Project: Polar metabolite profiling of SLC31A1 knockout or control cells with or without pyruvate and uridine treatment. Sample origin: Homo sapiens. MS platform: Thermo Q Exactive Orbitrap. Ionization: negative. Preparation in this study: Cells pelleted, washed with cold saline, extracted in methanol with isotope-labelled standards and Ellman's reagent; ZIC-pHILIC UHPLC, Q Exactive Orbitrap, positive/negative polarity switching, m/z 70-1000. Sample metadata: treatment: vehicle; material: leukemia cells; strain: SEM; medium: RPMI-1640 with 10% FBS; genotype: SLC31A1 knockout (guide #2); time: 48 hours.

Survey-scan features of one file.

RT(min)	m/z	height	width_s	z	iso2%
8.61	205.036	1.4e5	9	-	-
8.61	380.091	1.3e5	13	-	-
8.61	228.000	1.3e5	22	-	-
8.61	154.003	1.3e5	7	-	-
8.61	163.061	1.2e5	7	-	-
8.61	185.987	1.1e5	9	-	-
8.61	389.053	1.1e5	4	-	-
8.61	250.029	1.1e5	4	-	-
8.61	513.119	1.1e5	9	-	-
8.61	513.089	1.1e5	13	-	-
8.61	200.986	9.9e4	6	-	-
8.61	308.052	7.9e4	4	-	-
8.61	246.062	7.9e4	4	-	-
8.61	293.088	7.7e4	3	-	-
8.64	119.035	1.3e6	18	-	-
8.64	192.023	7.6e5	18	-	-
8.64	461.075	5.6e5	15	1	-
8.64	106.996	5.3e5	43	-	-
8.64	318.096	3.5e5	9	1	-
8.64	135.056	2.8e5	31	-	-
8.64	165.020	2.8e5	12	-	-
8.64	108.004	2.3e5	7	-	-
8.64	199.991	1.9e5	22	-	-
8.64	96.977	1.6e5	19	-	-
8.64	116.983	1.5e5	9	-	-
8.64	460.078	1.4e5	15	-	-
8.64	229.083	1.4e5	9	-	-
8.64	278.013	1.2e5	7	-	-
8.64	86.000	1.1e5	13	-	-
8.64	151.994	9.9e4	7	-	-
8.64	422.144	8.3e4	9	-	-
8.64	418.069	7.9e4	16	-	-
8.64	251.078	7.8e4	15	-	-
8.66	331.556	1.2e5	7	-	-
8.66	369.004	3.6e5	13	-	-
8.66	266.060	3.2e5	16	-	-
8.66	92.048	2.1e5	7	-	-
8.66	148.033	2.0e5	22	-	-
8.66	256.096	1.8e5	9	-	-
8.66	318.052	1.6e5	7	-	-
